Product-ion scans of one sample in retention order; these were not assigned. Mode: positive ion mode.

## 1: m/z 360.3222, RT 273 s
(105.0330,136); (154.9329,348); (163.0749,2932);
(163.0922,376); (214.9563,1143); (255.9800,377);
(300.0090,204); (343.0977,218); (343.1539,109);
(343.1714,327); (360.3229,9999)

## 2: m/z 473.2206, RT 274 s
(57.0745,103); (117.0109,160); (129.0114,105);
(147.0209,1214); (147.1171,397); (159.0208,151);
(165.0314,460); (210.9920,289); (225.0665,101);
(229.0028,418); (305.0338,438); (361.0968,1020);
(387.1475,117); (415.8453,106); (417.1599,9999);
(473.2227,4079)

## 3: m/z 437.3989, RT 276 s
(59.0665,665); (59.0754,285); (150.0251,454);
(195.0348,2285); (243.0912,867); (256.9636,891);
(295.1930,637); (295.2051,318); (420.1779,9999)

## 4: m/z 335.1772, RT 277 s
(57.0786,424); (149.0170,228); (159.0802,471);
(193.0431,779); (231.1734,284); (232.9854,2568);
(233.9840,1144); (243.1773,875); (256.9648,3747);
(269.1899,307); (271.2061,1847); (279.1207,312);
(294.0033,320); (316.9828,998); (335.1798,9999)

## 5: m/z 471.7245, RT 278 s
(88.0762,725); (106.0920,265); (228.2146,1167);
(270.2421,8349); (270.2632,1694); (271.2461,9999);
(271.2661,2546); (289.2560,3506); (453.3811,1645);
(453.4021,548)

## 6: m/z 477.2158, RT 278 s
(57.0717,146); (147.1177,117); (159.0802,304);
(205.0493,345); (213.1624,477); (215.1421,1080);
(223.0532,720); (225.0621,144); (227.0855,145);
(229.0048,146); (271.2055,1626); (279.1160,1988);
(279.1392,161); (305.0356,871); (335.1774,3508);
(361.0952,3662); (417.1594,9999)

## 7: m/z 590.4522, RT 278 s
(201.0474,529); (202.0515,2517); (396.0652,1484);
(396.0868,2226); (590.4531,9999)

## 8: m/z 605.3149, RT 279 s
(217.0161,7651); (225.0748,376); (269.1339,514);
(399.1550,1001); (411.0486,7206); (429.0307,779);
(481.0817,1100); (545.1018,585); (549.1255,4406);
(587.0606,3491); (605.3145,9999)

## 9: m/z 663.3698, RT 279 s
(59.0649,884); (104.1094,293); (509.1917,7787);
(510.1942,1948); (543.1440,2680); (566.2509,2053);
(603.1996,2824); (621.3257,5375); (622.3133,1434);
(663.3719,9999)

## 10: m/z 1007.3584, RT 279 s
(463.0481,309); (479.0909,826); (895.1940,322);
(895.2284,1182); (895.2716,1021); (951.2747,942);
(951.3128,776); (1007.3616,9999)

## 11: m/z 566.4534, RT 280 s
(57.0736,90); (104.1080,763); (159.0790,113);
(184.0735,274); (195.0360,138); (215.1414,202);
(216.1447,145); (223.0525,759); (224.0549,443);
(241.0616,227); (271.2073,129); (272.2099,290);
(279.1129,280); (280.1203,363); (297.1244,120);
(329.0074,158); (335.1769,227); (336.1806,360);
(371.0595,291); (372.0620,462); (397.0601,269);
(398.0627,300); (453.1205,453); (454.1291,769);
(509.1823,650); (510.1889,3855); (510.8589,79);
(566.4551,9999)

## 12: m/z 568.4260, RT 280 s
(105.1107,253); (133.1008,854); (157.1053,309);
(175.1454,980); (198.1606,1042); (223.0457,737);
(280.1244,826); (282.1218,1243); (338.2551,908);
(430.3114,512); (430.3304,1024); (456.1412,3952);
(476.3757,539); (512.1974,8655); (568.4218,9999)

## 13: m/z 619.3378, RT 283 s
(223.0484,1201); (397.0688,6408); (431.1480,1669);
(565.2502,1911); (619.3346,9999)

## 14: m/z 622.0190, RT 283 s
(141.0699,204); (147.1168,355); (159.0801,319);
(175.0159,192); (205.0423,382); (213.1639,314);
(215.1429,661); (223.0519,3060); (241.0647,395);
(241.1946,298); (243.1750,345); (244.9967,279);
(271.2059,1498); (279.1147,2307); (297.1250,367);
(321.0301,417); (335.1773,2190); (336.1813,323);
(377.0894,464); (397.0604,868); (433.1547,1696);
(453.1237,3704); (454.1255,366); (509.1864,9999);
(510.1899,1675); (565.2479,6683); (566.2510,1808);
(619.3611,295)

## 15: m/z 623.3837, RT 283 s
(215.1427,353); (216.1460,418); (223.0524,1678);
(224.0552,1316); (225.0572,619); (271.2056,675);
(272.2090,821); (273.2117,595); (279.1148,1119);
(280.1184,1255); (281.1201,858); (335.1763,720);
(336.1806,1317); (337.1839,1116); (398.0633,450);
(399.0676,409); (433.1559,257); (434.1596,757);
(435.1588,949); (453.1235,541); (454.1259,2210);
(455.1286,2614); (509.1852,818); (510.1888,5030);
(511.1919,9999); (566.2515,1876); (567.2546,7476);
(621.3445,493)

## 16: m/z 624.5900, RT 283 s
(216.1457,469); (223.0509,1454); (224.0549,1392);
(225.0575,1211); (271.2046,514); (272.2079,1099);
(273.2135,690); (279.1140,725); (280.1175,1464);
(281.1219,1195); (282.1237,570); (335.1790,422);
(336.1806,1053); (337.1839,1104); (338.1871,770);
(399.0630,529); (400.0690,447); (434.1563,463);
(435.1589,1067); (436.1628,739); (454.1256,901);
(455.1285,2812); (456.1314,2294); (510.1884,1693);
(511.1909,6985); (512.1946,9999); (567.2541,2335);
(568.2573,8557)

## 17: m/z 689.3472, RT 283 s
(69.0470,2325); (69.0682,81); (621.2874,122);
(621.3170,365); (628.3267,245); (629.3048,367);
(629.3349,612); (689.3480,9999)

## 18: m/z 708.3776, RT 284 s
(88.0775,1096); (453.1222,109); (509.1901,348);
(565.2515,510); (621.3069,1452); (622.3124,171);
(706.1291,137); (708.3785,9999)

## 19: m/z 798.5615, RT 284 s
(184.0731,1767); (433.1582,102); (509.1843,388);
(621.3159,1102); (738.2583,200); (739.5313,200);
(780.5585,3520); (798.5601,9999)

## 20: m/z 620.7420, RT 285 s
(143.0885,193); (159.0829,272); (193.0402,250);
(205.0410,695); (213.1707,446); (215.1420,606);
(223.0520,1886); (231.0761,328); (241.0656,279);
(241.1954,167); (243.1718,552); (245.0019,169);
(261.1458,174); (271.2048,2425); (279.1161,1826);
(281.1273,181); (297.1259,703); (335.1790,2597);
(377.0926,419); (397.0658,895); (415.1417,293);
(433.1421,299); (433.1596,732); (453.1208,4013);
(509.1848,9999); (563.4792,171); (565.2478,9755);
(566.2720,171)

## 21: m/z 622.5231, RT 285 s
(159.0805,300); (215.1433,637); (216.1465,529);
(223.0523,2268); (224.0554,1302); (241.0629,364);
(244.9975,289); (271.2061,1126); (272.2092,1477);
(279.1152,2051); (280.1183,1703); (297.1259,319);
(298.1286,290); (321.0289,278); (335.1773,1544);
(336.1809,2002); (377.0920,302); (397.0603,605);
(398.0640,661); (433.1538,946); (434.1579,1318);
(453.1233,2124); (454.1269,3338); (509.1852,4356);
(510.1886,9999); (565.2479,1456); (566.2510,6706);
(620.3449,701)

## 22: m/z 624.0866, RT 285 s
(215.1444,987); (223.0524,4510); (224.0545,2700);
(241.0660,762); (245.0003,1050); (271.2045,1416);
(272.2098,1913); (279.1143,2761); (280.1181,2368);
(297.1266,735); (298.1246,1096); (321.0269,768);
(336.1799,782); (397.0601,1609); (398.0614,1439);
(433.1526,2542); (434.1572,2925); (435.1546,769);
(453.1228,3705); (454.1274,5052); (455.1229,930);
(509.1838,2097); (510.1891,8074); (511.1909,3475);
(512.2015,1187); (566.2487,1316); (567.2600,3393);
(622.3089,9999)

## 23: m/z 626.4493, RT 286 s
(216.1466,162); (223.0435,110); (224.0583,768);
(225.0560,413); (271.2117,181); (272.2174,303);
(279.1120,215); (281.1224,369); (335.1773,628);
(336.1852,428); (338.1847,337); (433.4256,153);
(453.1138,351); (453.1293,117); (454.1261,1055);
(509.1812,869); (509.2009,166); (510.1888,3728);
(510.2246,124); (512.1854,415); (513.2036,415);
(514.2274,166); (521.2518,251); (565.2466,1919);
(565.2889,698); (566.2525,9999); (570.2590,701);
(573.4208,176)

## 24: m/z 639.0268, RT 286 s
(215.1414,209); (223.0518,496); (271.2074,333);
(279.1133,464); (335.1759,571); (397.0617,122);
(453.1227,767); (454.1273,129); (509.1861,2512);
(510.1899,369); (565.2476,2248); (566.2542,454);
(621.3097,9999); (622.3129,3039)

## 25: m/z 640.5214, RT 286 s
(223.0514,214); (224.0549,174); (271.2064,104);
(272.2095,143); (279.1141,164); (280.1177,207);
(281.1205,124); (335.1778,149); (336.1805,249);
(337.1829,206); (454.1256,298); (455.1286,491);
(509.1834,141); (510.1879,1067); (511.1916,1980);
(566.2502,466); (567.2544,1810); (621.3465,127);
(622.3141,292); (623.3169,9999)

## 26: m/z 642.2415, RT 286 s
(189.1209,970); (223.0484,1562); (224.0548,528);
(279.1151,2800); (280.1161,2888); (299.1336,305);
(337.1893,648); (338.1873,1297); (398.0647,704);
(453.1238,4775); (454.1303,1826); (454.1404,376);
(455.1274,3198); (455.1439,726); (510.1794,6572);
(510.2081,797); (511.1957,9999); (511.2377,399);
(623.2936,1101); (623.3175,3964); (624.3101,3022);
(625.3135,4631); (625.3424,1323)

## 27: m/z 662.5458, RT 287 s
(184.0735,1185); (185.0762,133); (215.1406,128);
(223.0520,477); (271.2068,408); (279.1145,464);
(335.1770,589); (453.1214,707); (509.1856,2649);
(565.2484,2009); (621.3098,9999)

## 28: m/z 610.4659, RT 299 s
(125.1354,130); (165.0919,2832); (180.0839,260);
(213.1583,169); (355.0613,656); (416.2063,158);
(430.0204,321); (431.3871,9999); (489.0560,342);
(593.4433,973); (593.4678,283); (610.4669,3950)

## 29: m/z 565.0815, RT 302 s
(116.9683,424); (195.0360,2724); (268.9503,405);
(295.0020,125); (310.9973,486); (329.0079,1439);
(353.0435,209); (371.0549,9999); (565.0826,846)

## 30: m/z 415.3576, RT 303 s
(69.0695,120); (81.0688,291); (95.0874,105);
(123.0812,239); (131.0862,165); (135.0827,669);
(151.0754,9335); (159.0824,862); (163.0741,367);
(165.0911,139); (177.0905,3349); (190.0967,298);
(191.1048,3139); (195.0364,502); (205.1219,1927);
(205.1446,258); (219.1368,319); (221.0349,321);
(221.1230,321); (303.0928,501); (355.1222,136);
(357.2493,408); (415.3572,9999)

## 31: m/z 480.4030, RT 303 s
(111.1169,423); (139.0733,1064); (307.3068,1405);
(445.3670,9999); (480.4005,2196)

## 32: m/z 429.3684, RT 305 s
(116.9650,303); (157.0002,843); (165.0891,3496);
(165.1067,1297); (191.1108,931); (195.0298,705);
(195.0381,235); (205.1212,723); (235.0700,1806);
(248.9737,531); (341.0224,311); (371.0582,1621);
(398.7451,336); (429.3744,9999)

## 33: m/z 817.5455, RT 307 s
(163.1124,1010); (195.0337,375); (196.0348,113);
(219.1765,1671); (264.2641,113); (364.1872,132);
(444.2173,182); (470.2318,745); (475.4749,415);
(503.3010,401); (514.4615,354); (558.2573,191);
(576.2759,2300); (632.3336,4623); (638.4554,584);
(670.3923,135); (688.3965,9999); (697.5308,610);
(713.4821,370); (713.5122,185); (728.5024,374);
(744.4574,2206); (744.5034,236); (757.5257,191);
(757.5652,445); (800.5313,474); (814.8774,148);
(814.9740,148)

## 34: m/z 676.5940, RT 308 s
(86.0985,113); (125.0005,298); (184.0737,9999);
(185.0770,1883); (658.5410,272); (674.4051,259)

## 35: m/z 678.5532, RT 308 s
(86.0998,147); (124.9988,263); (166.0623,71);
(184.0735,6337); (185.0759,1439); (186.0780,769);
(187.0799,271); (478.3231,80); (617.1858,121);
(618.1791,136); (676.3821,316); (676.5539,127);
(678.5500,9999)

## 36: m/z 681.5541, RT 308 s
(59.0628,90); (86.0959,54); (184.0718,239);
(223.0539,58); (271.2047,97); (279.1081,163);
(335.1745,143); (433.1563,244); (453.1306,838);
(468.4754,233); (468.4966,254); (474.4699,85);
(498.4885,2250); (509.1858,1102); (565.2484,850);
(565.3010,139); (621.3110,3222); (622.4801,3022);
(639.3235,296); (639.3470,99); (681.5523,9999)

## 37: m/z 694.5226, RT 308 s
(86.0984,87); (184.0752,225); (280.2643,226);
(407.2656,126); (444.2200,88); (448.7895,176);
(474.4652,1273); (492.4828,1711); (509.1956,94);
(579.5359,2871); (579.5820,100); (610.3990,103);
(622.4800,259); (624.4072,207); (624.4296,104);
(654.4140,584); (662.4689,107); (664.9794,696);
(669.4736,161); (694.5187,9999)

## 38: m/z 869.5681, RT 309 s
(184.0726,2059); (675.5451,9999); (809.3900,394);
(869.5653,866)

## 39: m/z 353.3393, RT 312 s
(69.0717,1238); (116.9683,289); (127.0883,129);
(146.8739,1805); (148.8890,2307); (190.9350,106);
(195.0365,800); (232.9836,9999); (250.9965,1150);
(270.1042,157); (293.0038,6767); (293.0392,262);
(311.0143,640)

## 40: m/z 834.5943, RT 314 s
(125.0003,195); (184.0728,2512); (236.2375,806);
(254.2513,186); (264.2697,230); (393.3677,66);
(462.4746,72); (474.4735,507); (476.4935,145);
(492.4769,3545); (500.4990,74); (510.4792,150);
(510.5005,254); (540.4861,135); (654.5324,277);
(664.4587,300); (675.4380,130); (707.5516,66);
(723.5405,1186); (724.5193,67); (724.5444,90);
(737.5122,68); (776.5413,209); (776.5626,139);
(802.5109,71); (804.5602,94); (816.5858,3899);
(834.5944,9999)

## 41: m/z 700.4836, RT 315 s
(125.0013,529); (184.0744,9999); (517.4246,1139);
(641.4052,282); (641.4251,740); (683.5811,291)

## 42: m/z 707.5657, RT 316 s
(86.0983,56); (184.0742,65); (494.4916,382);
(500.4826,231); (518.5009,145); (524.5002,1946);
(634.3579,80); (648.4940,3047); (677.9848,114);
(705.3035,103); (707.5684,9999)

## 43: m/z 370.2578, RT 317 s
(116.9855,300); (162.9465,4975); (184.0734,188);
(195.0365,388); (222.0236,828); (262.2551,1124);
(294.2092,238); (361.2506,1319); (361.2727,528);
(370.2587,9999)

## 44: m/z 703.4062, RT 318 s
(86.0962,133); (125.0004,441); (184.0730,9999);
(185.0760,2397); (186.0784,688); (684.5459,135);
(685.5634,180); (701.3290,152); (701.3670,106)

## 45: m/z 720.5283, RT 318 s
(86.0961,122); (95.0985,59); (184.0733,323);
(185.0766,110); (262.2509,359); (280.2611,152);
(280.2781,338); (346.0151,75); (461.7955,567);
(500.4814,1473); (500.5116,135); (518.4995,1365);
(621.3370,201); (654.4133,232); (680.4410,1026);
(691.0008,1311); (691.0422,159); (718.2442,324);
(720.5354,9999)

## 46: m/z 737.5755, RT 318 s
(184.0738,3130); (543.4032,459); (679.5110,1027);
(737.5829,9999)

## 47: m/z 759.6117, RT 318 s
(184.0738,3842); (185.0768,193); (576.5145,153);
(701.5612,9999)

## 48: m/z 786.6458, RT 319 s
(86.0969,1044); (86.1094,403); (184.0736,9999);
(715.6229,581); (726.4979,1171); (728.5214,1758);
(745.5192,889); (768.5576,903); (768.5930,1806);
(784.0763,1216)

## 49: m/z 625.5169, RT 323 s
(71.0896,113); (116.9662,496); (134.9778,289);
(195.0352,5624); (195.0696,93); (195.0844,140);
(237.0809,206); (339.2868,999); (431.1162,69);
(625.5208,9999)

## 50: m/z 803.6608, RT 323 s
(86.0997,128); (124.9989,167); (146.9801,181);
(184.0727,5222); (185.0752,282); (597.4865,225);
(598.4943,563); (619.4603,401); (620.4731,2104);
(743.4674,408); (744.4464,619); (744.4758,2000);
(767.4786,255); (778.5424,128); (786.5122,516);
(801.0172,195); (801.1370,195); (803.6637,9999)

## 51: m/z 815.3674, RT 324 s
(116.9654,519); (134.9754,186); (195.0349,8847);
(232.9856,195); (324.9069,519); (340.9066,354);
(415.1706,521); (426.9875,397); (427.0096,5976);
(500.9249,286); (580.3229,308); (603.0349,9999);
(609.2690,158); (621.0409,9853); (621.3654,478);
(796.9521,723); (797.0652,8720); (803.5583,181)

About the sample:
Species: Homo sapiens
Method: QTOF positive mode
Material: plasma
Title: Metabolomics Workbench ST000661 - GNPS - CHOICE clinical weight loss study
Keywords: Metabolomics Workbench, ST000661, MS analysis
Repository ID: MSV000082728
